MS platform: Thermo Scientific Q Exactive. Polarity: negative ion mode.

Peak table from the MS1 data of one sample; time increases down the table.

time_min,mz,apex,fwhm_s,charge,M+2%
4.41,237.003,4.4e4,111,-,-
4.53,124.052,2.2e5,10,-,-
4.58,118.970,3.8e4,106,-,-
4.61,205.062,3.6e5,9,1,-
4.61,187.051,1.0e5,10,-,-
4.61,241.039,6.0e4,9,-,-
4.63,148.041,3.5e5,153,-,-
4.73,136.040,6.0e4,18,-,-
4.78,109.041,1.7e5,47,-,-
4.85,158.046,2.3e5,12,-,-
4.92,335.126,1.5e5,24,-,-
4.92,179.038,1.4e5,18,-,-
4.95,184.062,8.4e4,25,-,-
4.95,371.102,7.7e4,26,-,-
4.95,305.115,4.3e4,24,-,-
4.97,343.499,4.2e4,75,-,-
5.07,283.084,4.5e4,31,-,-
5.10,342.500,3.8e4,70,-,-
5.15,675.003,3.7e4,18,-,-
5.24,329.478,3.9e4,12,-,-
5.34,572.991,3.8e4,26,-,-
5.46,140.923,4.9e4,32,-,-
5.46,142.919,4.6e4,32,-,-
5.46,195.890,4.3e4,40,-,-
5.56,728.006,3.9e4,18,-,-
5.61,301.108,7.8e4,26,-,-
5.61,758.502,5.3e4,62,-,-
5.61,70.927,4.6e4,38,-,-
5.63,759.501,4.5e4,60,-,-
5.63,800.010,4.3e4,16,-,-
5.63,838.506,4.0e4,37,-,-
5.68,371.102,8.0e4,28,-,-
5.71,833.015,3.7e4,38,-,-
5.73,335.125,1.5e5,31,1,-
5.73,704.500,3.8e4,44,-,-
5.75,947.009,4.9e4,26,-,-
5.75,604.997,4.7e4,25,-,-
5.78,593.501,5.4e4,79,-,-
5.80,835.511,5.0e4,13,-,-
5.80,703.502,4.9e4,48,-,-
5.80,675.669,4.4e4,28,-,-
5.83,70.965,6.9e4,71,-,-
5.83,819.673,4.8e4,12,-,-
5.85,804.668,3.8e4,29,-,-
5.85,768.668,3.7e4,19,-,-
5.88,919.508,5.3e4,9,-,-
5.88,756.506,5.0e4,73,-,-
5.88,650.499,4.2e4,49,-,-
5.90,656.670,5.8e4,14,-,-
5.90,694.335,4.9e4,52,-,-
5.90,498.658,3.8e4,19,-,-
5.92,566.999,4.6e4,58,-,-
5.95,677.999,5.2e4,87,-,-
5.95,478.660,4.5e4,17,-,-
5.97,494.484,3.9e4,16,-,-
6.02,495.663,4.7e4,13,-,-
6.04,918.509,5.8e4,43,-,-
6.07,904.259,3.8e4,7,-,-
6.09,589.327,7.1e4,28,-,-
6.09,943.347,6.1e4,19,-,-
6.12,677.000,1.3e5,42,-,-
6.12,676.002,5.1e4,64,-,-
6.12,424.992,4.3e4,9,-,-
6.14,626.993,7.2e4,115,-,-
6.14,870.679,7.2e4,38,-,-
6.14,944.513,6.9e4,17,1,-
6.14,141.030,6.5e4,17,-,-
6.14,143.028,6.4e4,16,-,-
6.14,799.344,5.3e4,26,-,-
6.14,661.996,5.2e4,9,-,-
6.14,705.497,4.5e4,43,-,-
6.14,367.244,3.8e4,95,-,-
6.16,430.317,4.1e4,19,-,-
6.16,805.334,3.8e4,13,-,-
6.19,643.661,5.7e4,32,-,-
6.19,620.003,5.6e4,73,-,-
6.21,323.011,5.1e4,16,-,-
6.24,227.087,6.1e4,19,-,-
6.24,948.007,5.8e4,74,-,-
6.24,465.652,4.9e4,12,-,-
6.26,819.673,8.1e4,10,-,-
6.26,696.333,7.2e4,29,-,-
6.26,372.304,7.1e4,119,-,-
6.26,839.505,6.8e4,27,-,-
6.26,928.341,5.8e4,29,-,-
6.26,696.998,4.6e4,16,-,-
6.26,787.667,4.5e4,32,-,-
6.29,74.024,9.0e4,55,-,-
6.29,121.053,6.3e4,23,-,-
6.29,205.040,5.9e4,30,-,-
6.29,182.003,4.9e4,153,-,-
6.29,769.333,4.8e4,30,-,-
6.29,804.668,4.2e4,12,-,-
6.29,237.003,3.8e4,19,-,-
6.31,106.041,4.4e5,6,-,-
6.31,603.666,5.0e4,20,-,-
6.31,122.025,3.7e4,12,-,-
6.33,167.997,9.7e4,34,-,-
6.33,144.067,5.3e4,14,-,-
6.36,108.046,1.5e5,47,-,-
6.40,149.997,3.9e4,16,-,-
6.43,70.927,9.0e4,81,-,-
6.43,161.047,7.6e4,24,-,-
6.43,218.934,5.8e4,39,-,-
6.43,499.323,5.3e4,24,-,-
6.43,915.513,5.0e4,9,-,-
6.43,798.677,5.0e4,22,-,-
6.43,919.508,4.2e4,11,-,-
6.45,170.071,4.7e4,30,-,-
6.45,142.051,4.2e4,9,-,-
6.48,393.278,1.0e5,123,-,-
6.48,179.094,5.8e4,16,-,-
6.48,749.002,4.7e4,19,-,-
6.48,704.501,4.7e4,10,-,-
6.48,213.186,3.7e4,20,-,-
6.50,891.508,6.5e4,11,-,-
6.52,205.047,1.6e5,43,-,-
6.52,819.008,8.8e4,40,-,-
6.52,534.991,5.9e4,33,-,-
6.52,497.992,5.9e4,10,-,-
6.52,323.011,5.7e4,11,-,-
6.52,942.681,5.6e4,33,-,-
6.52,639.002,5.3e4,14,-,-
6.52,328.478,4.8e4,13,-,-
6.52,276.932,4.0e4,16,-,-
6.55,183.061,2.8e5,53,-,-
6.55,243.082,1.5e5,65,-,-
6.55,215.071,1.1e5,23,-,-
6.55,89.043,5.7e4,34,-,-
6.55,535.657,4.0e4,11,-,-
6.57,137.083,1.2e5,23,-,-
6.57,173.072,4.9e4,13,-,-
6.57,185.155,4.1e4,10,-,-
6.60,293.176,1.5e5,46,-,-
6.60,365.247,8.9e4,123,-,-
6.60,430.317,6.1e4,31,-,-
6.60,502.985,4.1e4,14,-,-
6.62,870.679,6.6e4,13,-,-
6.62,463.488,4.5e4,7,-,-
6.64,165.078,3.2e5,23,-,-
6.64,929.007,5.4e4,46,-,-
6.64,129.019,5.2e4,13,-,-
6.67,180.947,4.8e4,36,-,-
6.67,329.153,4.0e4,19,-,-
6.69,624.663,5.4e4,30,-,-
6.71,221.042,8.1e4,42,-,-
6.71,251.115,6.4e4,16,-,-
6.71,187.039,5.5e4,55,-,-
6.71,703.502,5.0e4,13,-,-
6.71,758.503,4.1e4,10,-,-
6.74,448.651,4.7e4,10,-,-
6.76,891.506,6.1e4,11,2,-
6.76,478.661,6.0e4,29,-,-
6.76,219.141,6.0e4,40,-,-
6.76,679.662,5.6e4,11,-,-
6.79,799.344,7.8e4,39,-,-
6.79,511.999,4.4e4,11,-,-
6.81,748.338,7.8e4,17,-,-
6.81,179.035,6.1e4,10,-,-
6.81,252.942,5.0e4,10,-,-
6.83,410.652,1.7e5,20,-,-
6.83,149.024,8.3e4,34,-,-
6.83,644.328,4.9e4,7,-,-
6.86,677.666,1.4e5,36,-,-
6.86,660.664,1.3e5,26,-,-
6.86,70.965,1.3e5,37,-,-
6.86,143.027,1.3e5,36,-,-
6.88,890.011,6.6e4,19,-,-
6.91,241.031,1.8e5,17,-,-
6.91,443.325,1.1e5,19,-,-
6.91,728.007,6.6e4,51,-,-
6.91,243.028,5.3e4,7,-,-
6.93,252.055,8.8e4,6,-,-
6.95,275.481,3.3e5,29,-,-
6.95,326.488,2.3e5,30,-,-
6.95,459.994,2.1e5,23,-,-
6.95,518.655,1.7e5,26,3,-
6.95,786.335,1.7e5,13,-,-
6.95,496.328,1.7e5,37,-,-
6.95,764.673,1.6e5,19,-,-
6.95,461.658,1.5e5,9,-,-
6.95,787.001,1.5e5,26,-,-
6.95,549.997,1.4e5,13,-,-
6.95,178.051,1.3e5,7,-,-
6.95,425.657,1.3e5,31,-,-
6.95,141.029,1.3e5,50,-,-
6.95,945.344,1.2e5,21,-,-
6.95,980.678,1.2e5,27,-,-
6.95,925.013,1.1e5,39,-,-
6.95,87.999,1.0e5,64,-,-
6.95,72.963,9.7e4,53,-,-
6.95,411.318,9.4e4,46,-,-
6.95,196.064,9.2e4,66,-,-
6.95,483.320,9.0e4,44,-,-
6.95,768.667,8.7e4,26,-,-
6.95,836.342,8.5e4,24,-,-
6.95,194.065,7.4e4,66,-,-
6.95,89.997,6.8e4,63,-,-
6.95,904.759,6.8e4,17,-,-
6.95,943.513,6.8e4,16,-,-
